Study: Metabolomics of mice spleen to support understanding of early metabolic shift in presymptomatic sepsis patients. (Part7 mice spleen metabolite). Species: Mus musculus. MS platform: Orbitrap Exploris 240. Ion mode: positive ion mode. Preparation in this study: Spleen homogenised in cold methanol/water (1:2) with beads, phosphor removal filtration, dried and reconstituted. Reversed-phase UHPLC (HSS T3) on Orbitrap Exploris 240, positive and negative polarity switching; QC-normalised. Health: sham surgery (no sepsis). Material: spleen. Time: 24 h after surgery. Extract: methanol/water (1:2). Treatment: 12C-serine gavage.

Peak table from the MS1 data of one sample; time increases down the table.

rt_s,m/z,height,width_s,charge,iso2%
330,354.115,2.2e5,3,-,-
330,355.197,2.0e5,4,-,-
330,895.526,1.7e5,3,-,-
331,219.134,1.1e6,3,-,-
331,196.118,5.9e5,3,-,-
331,157.110,5.8e5,3,-,-
331,567.678,4.0e5,4,3,-
331,748.042,3.8e5,4,-,-
331,748.242,3.7e5,3,-,-
331,402.271,3.6e5,3,-,-
331,387.272,3.5e5,2,-,-
331,570.666,3.2e5,3,3,-
331,935.051,2.9e5,3,-,-
331,434.280,2.8e5,3,-,-
331,748.443,2.7e5,3,-,-
331,156.104,2.7e5,3,-,-
331,640.378,2.7e5,3,-,-
331,322.653,2.6e5,4,-,-
331,747.842,2.5e5,3,-,-
331,690.884,2.4e5,3,2,-
331,303.166,2.3e5,3,-,-
331,137.087,2.3e5,3,-,-
331,644.302,2.2e5,3,-,-
331,934.799,2.0e5,3,2,-
331,126.118,1.6e5,3,-,-
331,416.227,1.5e6,3,-,-
331,81.033,1.0e6,3,-,-
331,281.053,9.5e5,3,-,-
331,117.055,8.8e5,3,-,-
331,563.005,8.7e5,3,3,-
331,99.044,5.4e5,3,-,-
331,359.240,3.4e5,3,-,-
331,343.022,2.5e5,3,-,-
331,233.113,2.3e5,3,-,-
331,225.087,2.0e5,3,-,-
331,187.108,1.8e5,3,-,-
331,69.034,1.8e5,3,-,-
332,232.154,1.4e6,3,-,-
332,276.155,2.9e5,3,-,-
332,556.346,2.0e5,3,-,-
332,689.346,1.7e5,3,-,-
333,251.106,9.8e5,3,-,-
333,255.132,8.2e5,3,-,-
333,171.113,6.7e5,3,-,-
333,509.314,3.7e5,3,3,-
333,282.142,3.7e5,2,-,-
333,408.176,3.5e5,3,-,-
333,389.251,2.7e5,3,-,-
333,134.081,1.3e6,3,-,-
333,565.675,1.3e6,3,3,-
333,373.281,1.3e6,3,1,-
333,227.139,6.0e5,3,-,-
333,474.304,3.9e5,3,-,-
333,353.216,3.7e5,3,-,-
333,268.127,3.2e5,3,-,-
333,157.097,3.1e5,3,-,-
333,848.008,2.9e5,2,2,-
333,676.720,2.8e5,3,-,-
333,710.627,2.4e5,3,-,-
333,317.182,1.9e5,3,-,-
333,710.426,1.9e5,3,-,-
334,188.068,1.7e6,3,-,-
334,149.060,1.3e6,3,1,-
334,266.011,9.8e5,4,1,-
334,566.654,9.1e5,3,3,-
334,131.049,8.4e5,3,-,-
334,697.326,6.4e5,3,-,-
334,385.085,6.3e5,3,-,-
334,699.361,5.4e5,3,-,-
334,634.336,5.1e5,3,2,-
334,246.145,4.6e5,4,-,-
334,103.054,4.1e5,3,-,-
334,421.256,3.6e5,3,-,-
334,373.208,2.7e5,3,-,-
334,334.198,2.4e5,3,-,-
334,485.308,2.3e5,3,-,-
334,209.102,2.2e5,4,-,-
334,107.049,1.6e5,3,-,-
335,350.184,1.7e6,3,2,-
335,406.680,9.8e5,3,2,-
335,390.214,8.7e5,3,-,-
335,373.256,7.8e5,3,-,-
335,349.167,7.5e5,3,2,-
335,436.256,7.3e5,3,-,-
335,150.058,6.6e5,3,-,-
335,247.111,5.7e5,11,-,-
335,819.446,3.0e5,3,-,-
335,819.245,2.5e5,3,-,-
335,639.383,2.4e5,3,-,-
335,208.133,2.1e5,5,-,-
335,819.045,1.9e5,3,-,-
335,969.807,1.4e6,4,-,-
335,968.805,1.3e6,4,-,-
335,646.373,9.0e5,3,3,-
335,545.810,8.5e5,3,2,-
335,786.229,7.2e5,3,-,-
335,271.109,6.2e5,3,-,-
335,779.843,5.9e5,3,-,-
335,780.243,5.6e5,3,-,-
335,786.630,5.5e5,3,-,-
335,646.206,5.3e5,3,1,-
335,778.250,5.2e5,3,-,-
335,778.450,5.1e5,3,-,-
335,364.209,4.7e5,3,-,-
335,646.874,4.3e5,3,-,-
335,786.831,3.9e5,3,-,-
335,320.195,3.5e5,4,2,-
335,778.650,3.5e5,3,-,-
335,452.741,3.1e5,2,2,-
335,974.551,2.6e5,4,-,-
335,779.643,2.5e5,5,1,-
335,974.802,2.4e5,3,-,-
335,819.646,2.2e5,3,-,-
335,778.851,1.8e5,4,-,-
335,86.139,1.8e5,3,-,-
335,86.228,1.6e5,3,-,-
336,646.540,1.2e6,3,-,-
336,509.306,1.0e6,3,1,-
336,393.733,7.1e5,3,2,-
336,786.430,7.1e5,3,-,-
336,780.042,6.8e5,3,-,-
336,424.230,6.1e5,3,2,-
336,786.030,4.4e5,3,1,-
336,730.636,3.0e5,3,-,-
336,780.445,2.2e5,3,-,-
336,778.049,2.1e5,4,1,-
336,730.836,2.1e5,3,-,-
336,655.361,1.9e5,2,-,-
336,731.036,1.9e5,4,-,-
336,304.150,1.9e5,3,-,-
336,582.266,1.7e5,3,-,-
336,468.257,1.7e5,3,-,-
337,260.160,1.1e6,3,1,-
337,213.160,6.7e5,3,-,-
337,310.174,4.3e5,3,-,-
337,562.316,3.0e5,3,2,-
337,804.054,2.1e5,3,-,-
337,382.163,2.0e5,3,-,-
337,222.149,2.0e5,4,-,-
337,913.293,1.8e5,3,-,-
337,801.051,1.3e6,3,1,-
337,801.452,1.1e6,4,-,-
337,800.851,7.5e5,3,1,-
337,801.652,6.8e5,3,-,-
337,545.306,3.2e5,3,-,-
337,318.166,2.7e5,3,-,-
337,406.201,2.3e5,3,-,-
337,225.121,2.0e5,3,-,-
337,242.150,2.0e5,3,-,-
337,667.878,2.0e5,3,-,-
337,667.712,1.8e5,3,3,-
337,749.183,1.7e5,3,-,-
338,496.256,1.2e6,3,2,-
338,283.129,7.6e5,3,-,-
338,485.359,5.0e5,3,-,-
338,384.685,4.7e5,3,-,-
338,671.135,4.2e5,4,2,-
338,290.171,3.9e5,3,-,-
338,670.884,3.7e5,3,2,-
338,316.212,3.4e5,3,-,-
338,654.706,3.2e5,4,3,-
338,157.134,2.8e5,3,-,-
338,685.391,2.5e5,3,-,-
338,796.229,2.4e5,3,-,-
338,894.511,2.4e5,3,-,-
338,685.642,2.2e5,3,-,-
338,100.076,1.8e5,30,-,-
338,796.631,1.8e5,3,-,-
338,790.044,1.8e5,3,-,-
338,803.855,1.7e5,3,-,-
338,804.256,1.6e5,3,-,-
339,785.848,1.8e6,3,-,-
339,295.129,1.6e6,3,1,-
339,785.246,1.2e6,3,1,-
339,786.048,1.1e6,3,-,-
339,136.076,9.6e5,3,-,-
339,320.182,7.0e5,3,-,-
339,399.266,4.9e5,3,-,-
339,342.164,4.9e5,3,-,-
339,688.894,4.5e5,3,2,-
339,689.145,3.5e5,3,-,-
339,654.874,3.5e5,3,-,-
339,347.177,3.2e5,3,2,-
339,291.074,3.1e5,3,-,-
339,236.092,2.9e5,3,-,-
339,796.430,2.5e5,3,-,-
339,475.287,2.0e5,2,-,-
339,719.861,2.0e5,3,-,-
339,850.748,1.9e5,3,-,-
339,850.497,1.6e5,3,2,-
339,331.234,8.6e5,3,-,-
339,302.196,8.3e5,3,-,-
339,542.837,3.0e5,3,-,-
339,688.644,2.4e5,3,-,-
340,409.208,8.9e5,3,1,-
340,692.044,6.6e5,3,3,-
340,286.176,6.2e5,3,-,-
340,319.140,4.3e5,3,-,-
340,324.192,3.9e5,3,-,-
340,306.179,2.6e5,3,-,-
